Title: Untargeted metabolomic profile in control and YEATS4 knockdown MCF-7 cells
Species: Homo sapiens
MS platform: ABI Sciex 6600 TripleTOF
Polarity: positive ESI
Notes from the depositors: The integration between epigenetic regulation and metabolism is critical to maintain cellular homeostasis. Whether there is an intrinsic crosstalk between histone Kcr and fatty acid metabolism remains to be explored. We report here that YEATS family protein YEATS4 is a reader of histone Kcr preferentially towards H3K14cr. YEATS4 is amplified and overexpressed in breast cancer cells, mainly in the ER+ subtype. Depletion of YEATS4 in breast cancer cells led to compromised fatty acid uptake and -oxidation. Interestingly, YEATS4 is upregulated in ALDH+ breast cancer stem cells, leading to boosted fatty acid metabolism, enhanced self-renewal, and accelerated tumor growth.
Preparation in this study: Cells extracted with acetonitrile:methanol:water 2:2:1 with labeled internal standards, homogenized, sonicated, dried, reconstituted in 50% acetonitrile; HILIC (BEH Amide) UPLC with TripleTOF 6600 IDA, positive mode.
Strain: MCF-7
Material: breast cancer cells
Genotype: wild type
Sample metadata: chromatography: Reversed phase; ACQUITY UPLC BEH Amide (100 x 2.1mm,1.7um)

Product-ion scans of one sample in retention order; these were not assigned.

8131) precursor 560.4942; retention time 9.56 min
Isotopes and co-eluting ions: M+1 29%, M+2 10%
{46.065=1.00;121.940=0.12;156.085=0.06;169.974=0.06;170.172=0.06;170.871=0.06;174.072=0.06;175.867=0.06;176.836=0.06;178.132=0.06;180.129=0.06;185.890=0.06;188.111=0.06;202.247=0.06;212.049=0.06;367.154=0.12;440.282=0.12;497.843=0.12}

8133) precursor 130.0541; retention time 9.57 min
{41.042=0.14;43.031=0.07;44.039=0.03;45.055=0.03;46.064=0.03;55.039=0.03;56.050=0.24;57.073=0.03;60.056=0.03;65.037=0.03;65.897=0.03;66.953=0.03;67.061=0.03;69.037=0.03;70.067=0.41;73.087=0.07;84.082=1.00;103.058=0.07}

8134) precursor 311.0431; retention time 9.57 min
{46.065=0.44;57.070=0.29;100.077=0.44;110.070=0.29;128.077=0.29;152.074=0.29;164.026=0.29;164.935=0.29;167.050=0.29;177.141=0.29;177.893=0.29;180.977=0.29;197.065=0.29;219.957=0.29;223.988=1.00;228.012=0.29;250.995=0.29;255.151=0.58}

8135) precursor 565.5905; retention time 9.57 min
{139.123=0.50;196.081=0.50;216.852=0.50;253.996=0.25;254.731=0.25;254.938=0.25;256.088=0.25;256.835=0.25;299.311=0.50;303.033=0.50;309.338=0.50;310.318=0.50;327.353=0.75;392.112=0.50;436.322=0.50;499.151=0.50;519.246=0.50;565.593=1.00}

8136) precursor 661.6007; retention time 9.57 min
{72.891=0.19;98.076=0.19;148.971=0.19;178.147=0.19;282.293=0.19;339.679=0.19;401.688=0.19;402.815=0.19;521.568=0.19;523.637=0.19;532.138=0.19;547.465=0.19;551.335=0.19;565.573=0.19;597.859=0.19;610.314=0.19;647.993=0.19;661.598=1.00}

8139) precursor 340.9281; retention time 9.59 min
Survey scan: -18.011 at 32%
{46.066=1.00;57.068=0.07;57.960=0.05;77.036=0.05;83.881=0.05;86.102=0.05;96.124=0.05;98.988=0.07;110.076=0.05;115.076=0.05;152.069=0.05;152.895=0.05;223.988=0.12;247.065=0.10;250.995=0.12;263.952=0.07;285.905=0.10;323.029=0.07}

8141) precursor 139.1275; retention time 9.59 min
{40.977=0.16;47.046=0.16;56.968=0.80;57.069=0.64;61.952=0.16;63.027=0.16;66.037=0.16;67.036=0.16;70.066=0.32;83.060=0.48;93.050=0.64;95.060=0.32;96.078=0.32;109.077=0.48;121.043=0.48;123.094=1.00;124.103=0.32;139.127=0.32}

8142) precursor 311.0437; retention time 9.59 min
{46.067=0.38;75.111=0.38;84.048=0.38;123.092=0.38;128.078=0.38;132.852=0.19;134.973=0.19;137.100=0.19;138.058=0.19;139.170=0.19;140.855=0.19;151.965=0.38;164.939=0.38;180.071=0.38;181.074=0.38;223.986=1.00;251.008=0.38;275.172=0.38}

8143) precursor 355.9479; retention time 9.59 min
{64.929=0.22;114.029=0.14;116.071=0.07;119.049=0.07;120.069=0.07;121.109=0.07;125.994=0.07;128.080=0.07;135.174=0.07;242.941=0.14;250.777=0.14;284.197=0.14;287.909=1.00;293.208=0.14;314.925=0.22;315.913=0.36;342.928=0.88;343.917=0.29}

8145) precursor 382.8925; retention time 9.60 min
{46.065=1.00;117.061=0.50;124.994=0.50;134.849=0.50;138.108=0.50;139.122=0.50;149.184=1.00;153.191=0.50;155.040=0.50;156.076=0.50;182.085=1.00;183.158=0.50;184.034=0.50;185.819=0.50;206.794=0.50;331.147=1.00;337.112=1.00;364.877=1.00}

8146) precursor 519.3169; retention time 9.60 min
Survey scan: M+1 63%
{182.089=0.15;241.930=0.07;246.019=0.07;246.860=0.07;252.784=0.07;259.860=0.15;294.218=0.07;301.757=0.07;302.192=0.07;302.698=0.07;303.858=0.07;307.899=0.07;309.096=0.07;309.746=0.07;309.875=0.07;311.051=0.07;311.190=0.07;519.320=1.00}

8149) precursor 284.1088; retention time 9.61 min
{56.085=0.25;73.073=0.25;76.951=0.25;89.045=0.25;100.026=0.25;101.099=0.25;133.090=0.25;136.062=1.00;146.037=0.25;148.116=0.25;152.057=0.25;161.100=0.25;190.141=0.25;195.979=0.25;221.799=0.25;224.969=0.25;234.094=0.25;247.182=0.25}

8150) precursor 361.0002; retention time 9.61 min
{59.065=1.00;80.002=1.00;91.057=1.00;111.057=1.00;134.862=1.00;184.099=1.00;194.924=0.50;195.030=0.50;198.941=0.50;204.838=0.50;206.765=0.50;233.145=0.50;255.971=1.00;270.712=1.00;272.066=1.00;301.838=1.00;309.667=1.00;319.031=1.00}

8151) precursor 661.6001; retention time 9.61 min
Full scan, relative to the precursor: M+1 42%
{131.087=0.21;274.852=0.21;364.310=0.11;364.775=0.11;368.359=0.11;368.833=0.11;369.214=0.11;369.322=0.11;389.185=0.21;428.513=0.21;490.784=0.21;519.788=0.21;560.814=0.21;589.350=0.21;594.445=0.21;603.263=0.21;606.609=0.21;661.594=1.00}

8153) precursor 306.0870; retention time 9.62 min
{46.065=0.50;76.044=0.76;130.056=0.76;131.046=1.00;134.105=0.50;138.898=0.26;140.023=0.26;143.115=0.26;147.110=0.50;149.038=0.26;156.839=0.26;177.042=0.76;184.083=0.50;185.042=0.76;186.035=0.50;237.155=0.50;276.696=0.50;289.194=0.50}

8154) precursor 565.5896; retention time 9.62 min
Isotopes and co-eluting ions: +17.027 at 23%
{49.035=0.50;93.943=0.50;111.121=0.50;164.942=0.50;177.038=0.50;207.959=0.50;209.828=0.50;210.755=0.50;239.177=0.50;281.306=0.76;282.290=1.00;299.319=0.76;309.341=0.50;310.318=0.76;327.348=1.00;340.973=0.50;345.786=0.50;384.792=0.50}

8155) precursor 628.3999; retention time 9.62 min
{147.897=0.28;161.095=0.28;184.078=0.28;188.792=0.28;196.030=0.28;201.100=0.28;270.090=0.28;341.051=0.28;341.664=0.28;383.326=0.28;392.694=0.28;407.375=0.28;432.938=0.28;467.441=0.28;477.037=0.28;498.872=0.28;528.643=0.28;628.407=1.00}

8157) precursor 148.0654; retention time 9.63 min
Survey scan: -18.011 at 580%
{41.040=0.09;56.051=0.39;57.054=0.04;64.927=0.08;68.059=0.03;84.047=1.00;85.086=0.24;102.065=0.03;106.907=0.22;132.080=0.04}

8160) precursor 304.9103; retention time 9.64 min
{110.076=0.50;150.059=1.00;197.228=0.50;202.965=0.43;204.050=0.43;205.976=0.43;208.166=0.43;208.832=0.43;210.027=0.43;210.810=0.43;211.247=0.43;212.114=0.43;214.102=0.50;262.927=0.50;273.215=0.50;277.098=0.50;291.020=0.50;302.312=0.50}

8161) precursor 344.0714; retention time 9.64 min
{57.060=0.08;70.031=0.08;88.041=0.08;89.931=0.08;95.085=0.16;98.986=1.00;102.985=0.08;103.969=0.08;133.076=0.08;147.025=0.08;151.054=0.08;153.067=0.08;171.994=0.08;175.000=0.24;183.891=0.08;207.036=0.08;253.835=0.08;327.099=0.24}

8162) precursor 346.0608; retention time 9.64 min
{43.034=0.10;80.974=0.10;98.987=1.00;101.065=0.10;116.981=0.10;122.905=0.05;123.052=0.05;124.066=0.05;126.014=0.05;129.965=0.05;130.952=0.05;133.879=0.05;135.079=0.05;136.070=0.05;163.081=0.10;175.000=0.16;230.914=0.10;331.250=0.10}

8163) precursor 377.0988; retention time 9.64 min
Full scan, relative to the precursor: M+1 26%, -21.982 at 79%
{101.085=1.00;142.039=0.50;143.903=0.50;148.087=0.50;149.945=0.50;163.040=0.50;164.848=0.50;169.056=0.50;175.115=0.50;176.196=0.50;181.806=0.50;185.011=0.50;185.199=0.50;190.843=0.50;243.092=1.00;324.374=1.00;366.868=1.00;377.100=1.00}

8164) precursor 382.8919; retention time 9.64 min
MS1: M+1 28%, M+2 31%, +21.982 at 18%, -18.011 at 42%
{55.074=1.00;68.943=0.50;71.071=0.50;74.902=0.50;76.889=0.50;78.981=0.50;100.023=0.50;110.069=0.50;112.861=0.50;116.942=0.50;119.015=0.50;129.052=0.50;139.855=0.50;141.929=0.50;182.089=1.00;194.212=1.00;304.917=1.00;366.137=1.00}

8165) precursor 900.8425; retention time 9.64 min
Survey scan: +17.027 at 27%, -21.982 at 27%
{182.037=0.50;184.854=0.50;200.771=0.50;206.091=0.50;208.976=1.00;218.199=0.50;220.220=0.50;225.813=0.50;227.012=0.50;290.773=0.50;295.248=0.50;382.941=1.00;601.555=1.00;603.542=1.00;608.289=1.00;803.341=1.00;804.867=1.00;864.837=1.00}

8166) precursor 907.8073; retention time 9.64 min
{189.838=0.16;191.980=0.32;231.277=0.16;232.759=0.16;255.722=0.16;281.026=0.16;293.264=0.32;299.124=0.16;300.255=0.16;300.674=0.16;319.236=0.32;322.847=0.16;327.259=0.16;341.020=0.16;352.424=0.32;430.097=0.32;431.083=0.32;907.799=1.00}

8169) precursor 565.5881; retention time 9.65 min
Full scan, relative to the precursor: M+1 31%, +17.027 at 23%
{98.981=0.50;135.059=0.50;163.017=0.50;174.954=0.25;178.860=0.25;182.981=0.25;186.009=0.25;187.811=0.25;194.210=0.50;281.316=0.50;282.300=0.50;299.316=0.75;310.311=0.50;327.355=1.00;428.403=0.50;436.105=0.50;522.747=0.50;565.597=1.00}

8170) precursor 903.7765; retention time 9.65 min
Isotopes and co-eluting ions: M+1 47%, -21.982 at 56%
{206.147=0.22;218.031=0.11;220.141=0.11;237.853=0.22;255.931=0.11;259.262=0.11;262.331=0.11;266.774=0.11;273.738=0.11;274.960=0.11;282.158=0.11;285.732=0.11;299.854=0.11;303.875=0.11;587.994=0.22;604.569=0.44;714.540=0.22;903.777=1.00}

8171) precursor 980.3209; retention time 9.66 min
{265.003=0.28;429.119=0.28;465.878=0.14;467.198=0.14;467.505=0.14;471.451=0.14;491.046=0.14;494.315=0.14;503.128=0.42;577.534=0.28;629.366=0.28;702.991=0.28;759.356=0.28;903.604=0.28;903.820=0.28;945.630=0.28;963.297=0.28;980.331=1.00}

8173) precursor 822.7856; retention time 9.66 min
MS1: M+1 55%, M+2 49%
{69.031=0.50;128.008=0.50;368.969=0.50;387.728=0.50;453.129=0.50;523.489=0.50;538.985=0.50;549.509=1.00;551.527=0.50;577.541=0.76;587.816=0.50;626.169=0.50;637.906=0.50;678.891=0.50;722.040=0.50;778.984=0.50;786.785=0.50;813.563=0.50}

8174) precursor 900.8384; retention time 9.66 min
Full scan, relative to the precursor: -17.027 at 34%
{40.035=0.23;48.005=0.23;52.059=0.23;57.925=0.23;73.987=0.23;85.067=0.23;219.249=0.23;238.812=0.23;308.082=0.23;371.719=0.23;403.041=0.23;417.237=0.23;429.235=0.23;491.523=0.23;521.013=0.23;601.538=0.94;603.550=0.62;900.839=1.00}

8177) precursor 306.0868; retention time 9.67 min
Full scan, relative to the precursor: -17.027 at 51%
{76.043=1.00;84.046=1.00;92.023=1.00;102.948=0.50;103.902=0.50;107.064=0.50;113.061=0.50;116.017=0.50;120.989=0.50;122.067=0.50;123.064=0.50;130.058=1.00;131.050=1.00;177.040=1.00;183.049=1.00;185.044=1.00;228.017=1.00;243.052=1.00}

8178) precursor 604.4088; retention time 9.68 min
{201.090=0.50;207.113=0.50;225.117=0.50;227.749=0.50;263.180=1.00;266.311=0.50;274.967=0.50;281.818=0.25;297.013=0.25;298.170=0.25;301.352=0.25;335.952=0.50;355.112=0.50;374.896=0.50;441.336=0.50;475.267=0.50;561.206=0.50;568.813=0.50}

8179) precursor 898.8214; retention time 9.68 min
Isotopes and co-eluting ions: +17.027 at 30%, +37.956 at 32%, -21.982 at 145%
{62.095=0.31;96.990=0.31;104.862=0.31;229.850=0.31;232.231=0.31;373.920=0.31;451.464=0.31;510.515=0.31;512.998=0.31;562.186=0.31;599.537=0.63;601.542=0.47;668.389=0.31;742.468=0.31;797.302=0.31;844.868=0.31;881.786=0.47;898.824=1.00}

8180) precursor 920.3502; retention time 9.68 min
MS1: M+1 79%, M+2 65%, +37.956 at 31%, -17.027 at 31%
{180.010=0.50;221.107=0.50;240.071=0.50;295.115=1.00;329.377=0.25;330.222=0.25;332.092=0.25;334.226=0.25;337.004=0.25;348.895=0.50;369.133=0.75;396.888=0.50;472.523=0.50;546.085=0.50;726.938=0.50;833.729=0.50;898.815=0.50;920.359=0.75}

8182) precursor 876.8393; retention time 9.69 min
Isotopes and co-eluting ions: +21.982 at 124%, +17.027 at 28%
{102.059=0.11;112.052=0.11;168.959=0.11;215.829=0.11;223.185=0.11;239.203=0.11;293.702=0.11;294.261=0.11;316.106=0.11;321.251=0.11;577.544=1.00;579.565=0.17;603.563=0.56;751.811=0.17;780.820=0.17;822.825=0.17;840.849=0.17;876.836=0.59}

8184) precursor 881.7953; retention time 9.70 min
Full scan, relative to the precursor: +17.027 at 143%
{138.170=0.05;140.964=0.05;142.132=0.05;145.965=0.05;168.798=0.05;176.007=0.05;180.992=0.05;191.048=0.08;284.092=0.05;284.711=0.05;285.738=0.05;294.934=0.05;304.694=0.05;369.370=0.08;728.780=0.08;794.502=0.08;845.819=0.08;881.798=1.00}

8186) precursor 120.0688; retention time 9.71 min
{41.038=0.03;41.922=0.03;42.022=0.03;43.020=0.06;45.060=0.03;46.032=0.06;47.992=0.03;52.021=0.06;53.027=0.03;56.050=1.00;57.035=0.12;58.064=0.16;59.078=0.06;60.052=0.03;65.042=0.12;74.062=0.19;77.041=0.09;102.093=0.09}

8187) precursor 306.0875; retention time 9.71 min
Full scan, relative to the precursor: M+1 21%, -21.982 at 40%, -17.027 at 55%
{73.066=0.76;74.010=0.50;76.041=0.76;79.880=0.50;84.048=0.76;85.043=0.76;92.020=0.50;100.860=0.50;114.072=0.50;126.072=0.50;130.056=0.76;131.052=0.50;135.061=0.50;137.061=0.50;149.038=0.50;160.012=0.76;177.040=0.76;186.031=1.00}

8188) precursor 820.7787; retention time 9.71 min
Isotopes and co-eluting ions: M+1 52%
{81.058=0.27;154.851=0.27;217.790=0.27;247.173=0.27;269.070=0.27;290.303=0.27;310.119=0.27;311.683=0.27;398.373=0.27;426.345=0.27;519.445=0.27;541.169=0.27;547.510=0.27;547.668=0.27;547.839=0.27;549.508=1.00;603.590=0.27;820.769=0.55}

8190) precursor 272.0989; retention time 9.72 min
{75.029=1.00;97.019=0.06;100.080=0.06;105.047=0.06;105.937=0.06;107.064=0.06;109.098=0.06;112.036=0.06;117.080=0.06;117.968=0.06;120.930=0.06;123.083=0.06;127.067=0.06;128.935=0.06;131.078=0.06;153.069=0.17;167.961=0.11;218.922=0.11}

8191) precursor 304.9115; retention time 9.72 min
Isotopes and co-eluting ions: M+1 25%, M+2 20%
{111.084=0.25;112.088=0.50;114.947=0.50;118.854=0.25;119.855=0.25;120.061=0.25;122.162=0.25;123.075=0.25;123.845=0.25;150.055=1.00;152.073=0.50;211.053=0.50;214.106=0.50;226.102=0.50;243.116=0.75;244.125=0.50;283.697=0.50;288.191=0.50}

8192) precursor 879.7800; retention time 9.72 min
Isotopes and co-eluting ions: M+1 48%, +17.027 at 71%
{241.884=0.22;280.856=0.22;313.025=0.22;317.323=0.11;318.155=0.11;318.704=0.11;318.915=0.11;321.871=0.11;322.141=0.11;324.931=0.22;326.255=0.11;326.380=0.11;330.894=0.11;332.409=0.11;577.949=0.22;741.825=0.22;861.716=0.22;879.772=1.00}

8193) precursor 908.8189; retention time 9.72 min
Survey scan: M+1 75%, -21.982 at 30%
{268.975=0.40;401.161=0.40;430.103=0.40;432.099=0.40;467.672=0.40;493.472=0.40;525.278=0.40;535.941=0.40;553.251=0.40;582.875=0.40;699.247=0.40;714.326=0.40;775.649=0.40;798.723=0.40;809.559=0.40;812.817=0.40;830.696=0.40;879.776=1.00}

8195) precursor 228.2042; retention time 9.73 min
{66.034=1.00;68.944=1.00;80.904=1.00;83.067=1.00;94.860=1.00;109.107=1.00;122.148=1.00;126.106=1.00;139.080=0.86;140.040=0.86;143.073=1.00;149.816=1.00;159.863=1.00;172.084=1.00;190.232=1.00;200.023=1.00;201.185=1.00;211.049=1.00}

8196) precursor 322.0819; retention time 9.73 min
{52.013=0.50;62.985=0.50;68.952=0.50;69.951=0.50;78.979=0.50;101.062=0.50;107.874=0.50;117.013=0.50;121.879=0.50;125.953=0.50;145.843=0.50;155.073=0.50;165.953=0.50;169.899=0.50;171.077=0.50;173.098=0.50;197.106=1.00;241.036=1.00}

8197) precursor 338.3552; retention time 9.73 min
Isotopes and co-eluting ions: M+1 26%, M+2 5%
{40.971=0.25;43.054=0.75;46.062=0.25;46.928=0.25;52.965=0.25;55.060=0.25;57.071=0.75;60.962=0.25;69.069=0.50;71.089=0.25;72.081=0.50;78.989=0.50;83.089=1.00;89.977=0.25;97.105=0.50;111.115=0.50;114.098=0.50;153.130=0.50}

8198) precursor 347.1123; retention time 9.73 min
{54.018=0.33;62.983=0.33;65.085=0.33;97.080=0.33;98.986=0.33;101.051=0.33;108.898=0.33;115.035=1.00;120.848=0.33;129.132=0.33;139.092=0.33;142.856=0.33;161.102=0.33;198.908=0.33;209.124=0.33;218.042=0.33;219.999=0.33;223.025=0.33}

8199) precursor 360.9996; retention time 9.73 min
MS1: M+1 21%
{58.067=1.00;134.005=0.50;136.062=0.50;140.178=0.50;141.177=0.50;150.895=0.50;151.041=0.50;167.126=0.50;169.054=0.50;170.996=0.50;173.931=0.50;175.933=0.50;176.140=0.50;222.813=1.00;272.987=1.00;296.759=1.00;301.359=1.00;326.121=1.00}

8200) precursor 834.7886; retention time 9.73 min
{71.002=1.00;150.929=1.00;162.902=1.00;213.901=1.00;355.080=1.00;404.928=1.00;418.055=0.50;423.863=0.50;427.894=0.50;429.092=0.50;430.249=0.50;516.081=1.00;529.943=1.00;530.480=1.00;548.455=1.00;549.505=1.00;617.868=1.00;760.564=1.00}

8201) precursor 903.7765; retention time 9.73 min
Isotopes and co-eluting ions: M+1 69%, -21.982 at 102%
{121.952=0.18;196.095=0.09;203.216=0.09;205.814=0.09;249.783=0.09;258.288=0.09;258.753=0.09;259.876=0.09;385.131=0.18;585.739=0.18;603.573=0.27;604.568=0.36;605.595=0.18;632.525=0.18;815.170=0.18;886.814=0.18;900.543=0.18;903.789=1.00}

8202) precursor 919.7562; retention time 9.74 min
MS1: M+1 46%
{80.066=1.00;250.732=0.50;309.825=0.50;319.066=0.50;325.796=0.50;335.398=0.50;335.906=0.50;339.048=0.50;342.001=0.50;345.190=0.50;355.321=0.50;358.193=0.50;361.908=0.50;383.885=1.00;624.759=1.00;654.952=1.00;883.761=1.00;903.811=1.00}

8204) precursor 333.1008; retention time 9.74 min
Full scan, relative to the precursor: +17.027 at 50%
{70.981=0.50;84.048=1.00;98.989=0.50;99.978=0.50;101.024=0.50;107.010=0.50;123.055=1.00;125.063=0.50;128.894=0.50;129.001=0.50;130.040=0.50;130.161=0.50;135.998=0.50;139.007=0.50;143.994=0.50;146.833=0.50;193.154=1.00;216.221=1.00}

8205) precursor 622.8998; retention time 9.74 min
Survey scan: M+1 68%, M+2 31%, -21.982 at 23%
{53.028=0.50;263.317=0.50;266.150=0.50;301.816=0.50;311.750=0.25;315.024=0.25;316.390=0.25;320.719=0.25;323.787=0.25;324.053=0.25;336.374=0.25;337.331=0.25;342.870=0.25;343.800=0.25;467.055=0.50;526.906=0.50;604.886=0.75;622.905=1.00}

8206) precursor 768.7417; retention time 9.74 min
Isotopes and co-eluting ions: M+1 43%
{312.860=1.00;377.829=0.50;379.853=0.50;380.275=0.50;388.101=0.50;389.265=0.50;391.381=0.50;402.905=0.50;410.256=0.50;448.110=1.00;468.915=1.00;495.459=1.00;523.488=1.00;584.169=1.00;603.362=1.00;607.443=1.00;714.773=1.00;751.090=1.00}

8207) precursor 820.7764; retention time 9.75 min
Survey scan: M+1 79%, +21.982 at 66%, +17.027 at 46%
{41.036=0.50;62.921=0.50;137.079=0.50;204.116=0.50;223.855=0.50;338.062=0.25;338.791=0.25;339.744=0.25;340.317=0.25;442.103=0.50;449.382=0.50;477.334=0.50;530.719=0.50;549.525=1.00;667.819=0.50;736.651=0.50;783.654=0.50;803.818=0.50}

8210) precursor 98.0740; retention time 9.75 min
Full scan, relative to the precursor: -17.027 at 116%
{40.019=0.39;41.027=0.03;41.911=0.03;42.033=0.80;43.028=0.13;49.012=0.03;51.010=0.03;53.008=0.03;54.034=1.00;55.056=0.03;57.046=0.10;58.054=0.10;59.950=0.03;61.914=0.03;63.044=0.03;63.891=0.03;65.024=0.03;81.045=0.53}

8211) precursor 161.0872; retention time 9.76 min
{40.019=0.35;68.051=0.35;72.086=0.35;79.031=0.53;80.040=0.35;84.083=0.35;90.034=0.35;91.057=0.53;93.049=0.35;97.880=0.18;103.057=0.35;115.039=0.35;118.066=0.35;120.060=1.00;121.067=0.35;144.080=0.35;150.081=0.35;154.166=0.35}

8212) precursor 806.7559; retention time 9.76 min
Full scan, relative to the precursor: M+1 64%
{90.978=0.66;94.999=0.66;152.991=0.66;172.839=0.66;208.085=0.66;211.789=0.66;254.971=0.66;316.768=0.66;360.167=0.66;385.133=0.66;393.856=0.66;399.847=0.66;405.802=0.66;443.668=0.66;451.329=0.66;480.496=0.66;487.114=0.66;535.479=1.00}

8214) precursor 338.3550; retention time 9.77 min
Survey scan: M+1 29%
{43.057=0.30;55.054=0.23;57.070=0.68;69.072=1.00;71.088=0.38;81.071=0.38;83.087=0.65;85.102=0.38;95.089=0.23;97.101=0.44;100.077=0.23;109.105=0.23;111.123=0.30;114.095=0.30;123.120=0.23;128.110=0.23;135.123=0.23;149.136=0.30}

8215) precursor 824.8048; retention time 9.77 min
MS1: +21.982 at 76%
{65.882=0.40;92.117=0.40;106.072=0.40;161.174=0.40;183.780=0.40;205.236=0.40;237.054=0.40;313.030=0.40;343.102=0.40;482.667=0.40;489.303=0.40;502.895=0.40;503.336=0.40;507.345=0.40;523.489=0.40;537.518=0.80;551.527=1.00;565.546=0.60}
